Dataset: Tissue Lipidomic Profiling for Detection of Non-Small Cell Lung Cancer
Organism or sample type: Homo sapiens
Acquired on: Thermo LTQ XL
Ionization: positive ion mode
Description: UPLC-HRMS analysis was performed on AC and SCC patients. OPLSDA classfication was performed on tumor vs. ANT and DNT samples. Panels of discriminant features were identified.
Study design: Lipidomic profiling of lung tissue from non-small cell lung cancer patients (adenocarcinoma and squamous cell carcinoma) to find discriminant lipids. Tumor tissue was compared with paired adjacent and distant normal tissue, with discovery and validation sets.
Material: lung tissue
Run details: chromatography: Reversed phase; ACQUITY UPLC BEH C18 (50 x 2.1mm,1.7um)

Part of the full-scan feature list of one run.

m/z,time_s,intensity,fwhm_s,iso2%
792.6703,610,2.3e6,10,-
274.0920,610,1.0e6,19,-
752.6398,610,8.3e5,27,-
626.5867,612,1.2e7,12,13
730.5739,612,1.2e7,12,11
890.6620,612,4.8e6,12,19
662.5710,612,4.6e6,14,-
653.5507,612,7.9e5,8,-
144.1018,612,7.7e5,9,-
836.6135,613,6.6e6,25,-
648.5558,613,3.3e6,12,11
653.5109,613,1.2e6,9,-
291.2164,613,1.1e6,145,-
852.5879,613,1.0e6,24,-
702.6507,613,9.4e5,9,-
670.5768,613,8.7e5,12,-
644.5631,613,7.0e5,12,-
760.6187,614,5.9e6,11,-
810.6371,614,2.2e6,14,-
786.5978,614,1.1e6,42,-
817.6790,615,2.7e6,13,16
768.5890,615,1.8e6,12,-
800.5555,615,1.6e6,13,20
850.6668,616,4.0e6,15,18
846.6350,616,1.9e6,13,-
778.6514,616,1.2e6,24,-
829.6792,616,9.1e5,14,-
622.6133,619,1.4e6,14,-
604.6027,620,1.4e6,13,-
860.6693,620,1.1e6,25,-
442.4003,621,1.5e6,19,-
862.6296,621,1.3e6,15,-
844.6184,621,1.2e6,12,-
236.1492,621,1.0e6,29,-
784.6651,622,2.5e6,15,-
766.6516,622,1.5e6,15,-
318.3002,622,1.3e6,32,-
946.7185,622,9.1e5,13,-
898.6672,622,7.3e5,11,-
894.6188,622,6.9e5,20,-
859.6658,623,2.0e6,26,-
776.5567,623,1.5e6,13,-
614.5476,623,1.1e6,12,-
114.0917,625,3.9e6,17,-
366.1088,625,2.2e6,21,-
381.0794,625,1.3e6,22,-
406.3293,626,1.1e7,20,4
565.5667,626,8.4e6,12,8
892.6053,626,1.9e6,13,-
628.3742,626,1.4e6,26,-
587.5487,626,1.3e6,12,-
205.0683,626,1.2e6,17,-
429.4050,626,1.0e6,24,-
774.6365,627,1.7e6,14,-
690.5430,628,2.2e6,13,-
623.5008,628,1.7e6,11,-
868.6058,628,1.4e6,15,-
769.6215,628,1.0e6,13,-
639.4743,628,9.5e5,9,-
640.5637,628,9.0e5,14,-
682.5529,629,2.0e6,12,13
422.3030,629,1.8e6,18,-
742.5356,629,1.1e6,11,-
130.1591,629,8.4e5,39,-
649.5161,629,7.8e5,9,-
693.5380,629,7.4e5,18,-
804.6318,631,6.9e6,11,16
627.5902,631,3.6e6,13,-
820.6041,631,1.1e6,12,-
775.6394,631,8.6e5,13,-
784.5837,631,8.3e5,36,-
579.5342,632,9.9e5,13,-
869.6726,632,7.0e5,13,-
847.6892,633,6.0e6,18,17
782.6500,633,4.5e6,13,-
734.5682,633,2.9e6,9,-
764.6376,633,2.6e6,53,-
738.5413,633,9.5e5,9,-
916.6779,633,9.2e5,25,-
361.2735,633,9.1e5,12,-
620.5589,633,8.7e5,12,-
641.5114,633,7.2e5,27,-
766.5740,634,9.7e6,13,-
103.1122,634,4.2e6,86,-
852.6460,634,1.8e6,11,-
802.5719,634,7.1e5,14,-
822.6001,635,1.2e7,13,19
874.6671,635,4.3e6,12,23
792.5918,635,7.3e5,18,-
776.6155,636,1.2e7,16,-
691.5260,636,4.0e6,13,-
598.5768,636,3.2e6,14,-
794.5912,636,2.7e6,11,-
590.5479,636,1.6e6,9,-
760.5838,638,2.1e6,23,-
576.5715,639,2.2e6,13,-
707.5003,639,1.9e6,13,-
341.3050,639,1.4e6,14,-
631.5660,639,9.0e5,14,-
644.5618,639,7.9e5,21,-
